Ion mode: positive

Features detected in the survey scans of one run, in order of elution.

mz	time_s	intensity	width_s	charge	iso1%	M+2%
158.008	390	1.6e1	9	-	-	-
650.131	390	1.6e1	7	-	-	-
181.933	390	9.1e0	11	-	-	-
489.190	391	2.2e1	8	-	-	-
678.174	391	1.9e1	5	-	-	-
315.030	391	1.9e1	10	-	-	-
137.063	391	1.6e1	10	-	-	-
850.216	392	3.3e1	5	-	-	-
401.604	392	2.8e1	5	-	-	-
843.236	392	1.4e1	9	-	-	-
653.160	392	1.2e1	6	-	-	-
103.964	392	7.1e0	9	-	-	-
648.135	393	2.8e1	5	-	-	-
452.072	393	2.1e1	7	-	-	-
243.891	393	1.3e1	8	-	-	-
775.306	393	1.2e1	7	-	-	-
453.068	393	1.1e1	7	-	-	-
117.936	395	1.1e1	9	-	-	-
313.916	395	1.0e1	7	-	-	-
538.214	395	8.1e0	9	-	-	-
128.952	396	1.8e1	9	-	-	-
267.904	397	1.2e1	5	-	-	-
154.972	398	3.1e1	49	-	-	-
135.976	398	1.9e1	23	-	-	-
114.964	398	1.4e1	11	-	-	-
178.999	399	1.6e1	8	-	-	-
126.973	399	1.5e1	10	-	-	-
297.093	399	1.4e1	9	-	-	-
112.960	399	1.1e1	16	-	-	-
119.959	400	1.4e1	15	-	-	-
153.968	400	1.0e1	9	-	-	-
102.512	401	1.4e1	7	-	-	-
116.971	402	1.9e1	17	-	-	-
124.963	402	1.6e1	23	-	-	-
724.168	402	1.2e1	9	-	-	-
179.076	403	2.6e1	5	-	-	-
239.096	403	2.3e1	6	-	-	-
829.255	403	2.1e1	9	-	-	-
409.102	403	1.4e1	5	-	-	-
820.742	404	3.4e1	5	-	-	-
416.598	404	3.3e1	7	-	-	-
849.229	404	3.2e1	6	-	-	-
406.096	404	2.5e1	9	-	-	-
791.296	404	2.0e1	6	-	-	-
846.204	404	1.7e1	7	-	-	-
407.088	404	1.5e1	8	-	-	-
425.604	404	1.3e1	9	-	-	-
903.195	404	7.1e0	7	-	-	-
679.150	404	7.1e0	8	-	-	-
118.968	404	6.7e0	19	-	-	-
500.171	404	5.1e0	10	-	-	-
177.060	405	2.3e1	12	-	-	-
899.162	405	1.0e1	10	-	-	-
356.140	405	9.1e0	11	-	-	-
112.521	405	6.1e0	7	-	-	-
534.205	405	4.1e0	10	-	-	-
710.414	406	1.9e1	7	-	-	-
135.972	406	1.6e1	11	-	-	-
468.090	406	1.0e1	9	-	-	-
153.131	406	8.1e0	10	-	-	-
178.995	407	1.3e1	6	-	-	-
102.507	407	1.1e1	5	-	-	-
267.905	407	1.0e1	10	-	-	-
211.434	407	8.1e0	23	-	-	-
302.863	407	7.3e0	9	-	-	-
114.967	408	1.9e1	9	-	-	-
297.096	408	1.9e1	12	-	-	-
109.973	408	1.7e1	18	-	-	-
108.519	408	1.3e1	27	-	-	-
153.964	408	1.3e1	7	-	-	-
281.060	408	8.1e0	8	-	-	-
589.184	408	5.1e0	9	-	-	-
160.084	409	3.1e1	7	-	-	-
158.010	410	1.2e1	15	-	-	-
147.958	410	1.0e1	5	-	-	-
100.961	411	2.1e1	52	-	-	-
267.911	411	1.2e1	7	-	-	-
178.999	412	1.9e1	6	-	-	-
116.974	412	1.2e1	6	-	-	-
187.995	412	5.1e0	13	-	-	-
455.232	413	4.1e0	8	-	-	-
178.995	414	1.5e1	5	-	-	-
126.972	414	1.0e1	5	-	-	-
398.212	414	7.1e0	10	-	-	-
127.972	414	6.5e0	12	-	-	-
114.974	416	1.9e1	10	-	-	-
243.888	416	1.7e1	18	-	-	-
100.368	416	4.1e0	9	-	-	-
488.188	416	3.0e0	9	-	-	-
114.971	417	2.3e1	13	-	-	-
159.972	417	9.1e0	13	-	-	-
238.905	417	5.1e0	10	-	-	-
125.967	418	2.4e1	23	-	-	-
130.972	418	1.8e1	19	-	-	-
174.060	419	2.8e1	5	-	-	-
160.080	419	2.8e1	10	-	-	-
384.104	419	1.2e1	4	-	-	-
110.957	419	8.7e0	27	-	-	-
112.520	419	6.1e0	6	-	-	-
298.089	419	6.1e0	8	-	-	-
